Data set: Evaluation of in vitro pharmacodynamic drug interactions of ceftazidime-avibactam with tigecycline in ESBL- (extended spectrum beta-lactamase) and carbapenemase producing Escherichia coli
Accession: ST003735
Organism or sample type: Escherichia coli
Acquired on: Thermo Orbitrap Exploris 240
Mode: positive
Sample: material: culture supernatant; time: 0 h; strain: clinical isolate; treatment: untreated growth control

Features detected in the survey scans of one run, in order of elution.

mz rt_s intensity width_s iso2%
223.0745 679 7.3e5 7 -
207.0974 679 3.9e6 6 -
317.2179 679 1.7e6 7 -
189.0868 679 1.3e6 6 -
240.0979 679 9.4e5 6 -
388.1824 679 8.9e5 9 -
330.2021 679 7.3e5 8 -
665.3604 679 6.5e5 7 84
410.1643 679 6.3e5 6 -
72.0806 680 3.8e6 22 -
601.3408 680 1.8e6 7 -
375.2058 680 1.7e6 10 -
334.1795 680 1.5e6 8 -
584.3393 680 1.2e6 9 -
746.3819 680 1.0e6 9 -
641.3759 680 9.6e5 14 -
321.1918 680 8.7e5 13 -
472.2035 681 6.3e5 8 -
375.2348 682 1.1e6 7 -
156.1493 682 7.4e5 11 -
255.1337 682 6.8e5 10 -
558.3238 683 2.7e6 7 -
440.2374 683 9.7e5 14 -
218.1134 684 2.1e6 7 -
241.0793 684 1.5e6 7 -
486.2918 684 1.4e6 10 -
177.0868 684 1.4e6 7 -
374.1556 684 5.7e5 7 -
501.2298 685 6.4e5 12 -
104.0705 686 3.3e6 23 -
156.0766 686 7.1e5 12 -
320.1449 687 7.9e5 8 -
116.0689 687 7.1e5 8 -
600.2613 687 6.6e5 9 -
256.1423 687 6.6e5 8 -
237.1344 687 6.5e5 11 -
417.2452 687 6.0e5 14 -
408.2219 688 8.1e5 7 -
277.1268 688 6.0e5 12 -
403.2296 689 4.4e6 7 -
260.2078 689 1.2e6 15 -
376.1711 689 8.2e5 7 -
260.2100 689 6.5e5 6 -
476.2821 690 5.3e6 7 4
517.2246 690 8.0e5 9 -
260.1844 690 7.3e5 15 -
86.0963 691 6.4e6 45 -
440.1659 691 1.2e6 6 -
60.0443 691 8.7e5 37 -
356.1925 691 8.0e5 15 -
278.1529 691 7.3e5 12 -
402.2455 691 6.5e5 13 -
472.2144 691 1.2e6 6 -
259.1288 691 6.4e5 8 -
84.0806 691 6.0e5 20 -
564.2381 691 5.9e5 12 -
519.3859 692 1.7e6 9 -
226.0821 692 1.5e6 7 -
643.3519 692 7.2e5 8 -
118.0862 693 4.5e6 5 -
261.1938 693 2.8e6 15 -
542.2563 693 1.9e6 11 -
602.3247 693 1.5e6 7 -
485.2350 693 1.2e6 16 -
253.0852 693 1.1e6 18 -
282.1786 693 8.6e5 15 -
632.3356 693 6.9e5 6 -
86.0947 693 5.7e5 15 -
242.1861 694 3.2e6 17 -
207.0974 694 2.2e6 8 -
373.2443 694 6.0e5 8 -
90.0548 695 4.6e6 11 -
597.3346 695 4.2e6 8 6
150.0582 695 4.2e6 30 -
810.3613 695 2.1e6 11 13
260.1873 695 1.9e6 15 -
554.3038 695 1.6e6 8 -
416.1661 695 8.8e5 7 -
72.0806 696 3.7e6 7 -
294.1670 696 1.5e6 11 -
260.2540 696 6.0e5 15 -
205.0817 697 2.7e6 7 -
379.2085 697 8.9e5 9 -
262.2005 697 8.5e5 14 -
357.2494 698 1.1e6 16 -
248.1241 698 9.9e5 7 -
352.0629 698 8.5e5 6 -
630.2717 698 7.6e5 9 -
271.0898 699 3.7e6 7 -
260.2037 699 2.3e6 13 -
497.2084 699 1.7e6 6 -
74.0599 699 1.6e6 13 -
250.1054 699 1.1e6 7 -
514.2866 699 7.1e5 8 -
287.0638 699 5.8e5 7 -
423.2235 700 6.7e6 6 3
375.2235 701 4.3e6 6 -
213.0869 701 6.1e5 7 -
504.2770 702 2.1e6 9 -
418.2181 703 2.7e6 9 -
497.2825 703 1.9e6 6 -
374.1556 703 1.2e6 8 -
257.1606 703 9.8e5 6 -
350.1556 703 9.8e5 7 -
444.1720 703 8.6e5 6 -
573.2506 703 7.5e5 10 -
88.0391 704 4.3e6 3 -
249.1451 704 3.6e6 6 -
72.0806 704 3.5e6 5 -
362.1555 704 2.0e6 13 -
317.1452 704 1.1e6 7 -
187.0712 704 9.4e5 6 -
444.2812 704 7.2e5 6 -
299.1000 704 6.5e6 9 -
184.0732 704 2.8e6 9 -
553.2906 704 1.3e6 8 -
376.1712 704 1.2e6 6 -
189.0868 704 8.7e5 7 -
192.0865 704 6.1e5 10 -
373.1715 705 1.0e6 6 -
427.1821 705 9.8e5 16 -
346.2211 705 6.2e5 6 -
382.1718 705 5.7e5 8 -
72.0806 706 3.2e6 6 -
74.0599 706 1.3e6 6 -
331.2338 706 9.6e5 8 -
138.0580 706 7.1e5 6 -
162.0967 707 4.8e6 4 -
416.1593 707 2.9e6 7 4
70.0286 707 1.5e6 6 -
453.0310 707 1.2e6 6 -
74.0235 708 6.9e6 7 -
319.9935 708 9.9e5 6 -
471.2921 708 9.3e5 11 -
217.0817 708 8.5e5 11 -
306.1592 709 6.7e6 6 4
134.0466 710 1.3e6 9 -
90.0548 711 4.0e6 6 -
156.0719 711 1.5e6 8 -
74.0599 711 1.4e6 14 -
460.2510 711 7.4e5 6 -
157.0736 712 2.2e6 13 -
156.0799 712 1.3e6 8 -
156.0806 713 1.5e6 13 71
411.2165 714 4.0e6 19 -
526.2977 714 7.6e5 8 -
448.1823 714 7.3e5 8 -
294.1670 715 4.3e6 10 -
205.0818 715 4.2e6 6 -
163.0711 715 1.9e6 6 -
375.2346 715 9.6e5 15 -
280.1489 715 7.0e5 5 -
95.0603 715 6.9e5 14 -
115.0879 715 6.6e5 15 -
821.4247 715 6.0e5 12 -
158.0832 715 5.8e5 13 -
275.1843 716 2.6e6 8 -
150.0582 716 3.8e6 9 -
72.0806 716 3.7e6 7 -
102.0548 716 1.1e6 43 -
274.1793 717 9.8e5 7 -
70.0638 717 9.0e5 8 -
254.1267 717 8.4e5 10 -
235.1188 718 4.0e6 10 -
175.1440 718 2.6e6 8 -
156.0810 718 1.2e6 5 -
84.0805 719 1.1e6 8 -
498.3031 719 9.8e5 6 -
331.2336 719 7.5e5 7 -
414.2707 720 9.9e5 12 -
469.2764 720 9.4e5 7 -
189.1596 721 6.9e6 6 -
491.3546 722 5.1e6 5 -
362.1555 722 4.6e6 6 -
247.1785 722 3.7e6 7 -
129.1021 722 1.9e6 7 -
331.2085 722 1.2e6 8 -
84.0791 722 9.6e5 7 -
61.5457 722 7.9e5 7 -
228.1705 722 7.6e5 11 -
60.0443 722 7.1e5 18 -
607.3288 722 6.1e5 4 -
644.3437 722 5.9e5 9 -
532.2354 722 5.7e5 10 -
266.1609 723 7.6e6 11 11
90.0548 723 4.7e6 7 -
72.0806 724 3.9e6 60 -
86.0963 725 5.6e6 8 -
643.3398 725 1.9e6 8 -
423.2235 725 1.2e6 7 -
479.2244 725 8.0e5 11 -
299.0999 726 7.6e6 9 -
226.0821 727 5.2e6 6 -
259.0922 727 1.8e6 10 -
341.2181 727 1.6e6 17 -
187.0712 727 8.0e5 7 -
182.0923 728 1.2e6 6 -
446.2606 728 1.1e6 18 -
472.2762 729 7.6e6 12 -
303.2024 729 5.1e6 7 -
